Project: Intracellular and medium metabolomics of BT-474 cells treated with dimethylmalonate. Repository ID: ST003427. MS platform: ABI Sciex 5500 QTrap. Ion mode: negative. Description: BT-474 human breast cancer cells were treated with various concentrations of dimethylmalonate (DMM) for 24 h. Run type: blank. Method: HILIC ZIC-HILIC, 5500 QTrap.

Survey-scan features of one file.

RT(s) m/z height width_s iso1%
68 93.035 6.0e2 6 -
82 253.217 5.5e3 12 -
82 269.249 3.9e3 21 -
85 255.230 3.9e4 19 -
85 227.202 4.4e3 13 -
110 78.960 5.4e2 4 -
144 87.009 8.1e2 6 -
171 73.030 3.5e5 21 -
171 88.052 5.8e4 5 -
172 59.014 6.6e5 120 -
173 71.014 7.7e3 4 -
173 87.009 6.3e3 5 -
194 78.960 5.4e2 8 -
234 147.045 4.3e2 11 -
246 147.045 4.3e2 27 -
254 78.960 1.6e2 12 -
260 147.045 4.3e2 27 -
266 78.960 3.1e2 4 -
270 78.960 3.1e2 6 -
276 78.960 6.2e2 4 -
290 78.960 4.9e2 3 -
293 44.998 7.1e5 120 -
300 408.011 1.3e2 7 -
301 78.960 2.5e2 6 -
315 78.960 4.1e2 10 -
328 78.960 4.1e2 3 -
332 78.960 7.4e2 4 -
337 78.960 1.8e2 4 -
348 408.011 1.8e2 14 -
351 79.957 8.0e2 7 -
355 88.040 9.4e3 104 -
358 128.035 5.5e2 8 -
366 408.011 2.0e2 5 -
370 102.056 3.4e3 10 -
376 88.040 7.9e3 4 -
381 102.056 4.4e3 5 -
382 88.040 7.3e3 6 -
383 78.960 6.1e2 6 -
389 79.957 1.2e3 5 -
391 88.040 7.5e3 11 -
395 88.040 5.1e3 5 -
396 102.056 3.8e3 5 -
399 120.012 1.1e4 39 -
403 88.040 7.0e3 9 -
404 128.035 6.6e2 7 -
405 120.012 2.2e4 16 -
405 88.040 6.5e3 5 -
409 71.014 4.8e4 4 -
411 71.014 4.9e4 4 -
411 88.040 6.8e3 4 -
411 99.009 2.9e3 39 -
413 74.007 5.4e2 5 -
414 71.014 5.1e4 3 -
416 73.033 1.1e4 180 -
420 71.014 4.8e4 8 -
420 79.957 8.0e2 14 -
423 71.014 4.5e4 3 -
431 88.040 7.0e3 6 -
432 78.960 5.1e2 5 -
439 88.040 5.9e3 5 -
442 87.009 3.0e3 53 -
451 120.012 2.5e3 9 -
462 71.014 5.5e4 55 -
464 120.012 1.4e3 6 -
469 115.004 1.8e4 80 -
477 71.014 5.2e4 5 -
499 71.014 5.0e4 30 -
572 173.009 4.4e3 163 -
591 111.009 1.4e4 147 -
767 156.078 5.3e2 31 -
769 131.083 7.6e3 28 -
848 156.078 1.2e2 5 -
883 156.078 1.3e2 2 -
902 156.078 8.0e1 6 -
929 156.078 8.8e1 6 -
931 156.078 8.8e1 6 -
939 156.078 1.1e2 1 -
946 156.078 7.6e1 4 -
956 156.078 7.6e1 2 -
963 156.078 7.2e1 1 -
973 156.078 8.4e1 3 -
975 156.078 8.4e1 1 -
980 156.078 8.8e1 4 -
1009 156.078 7.2e1 3 -
1019 156.078 7.6e1 3 -
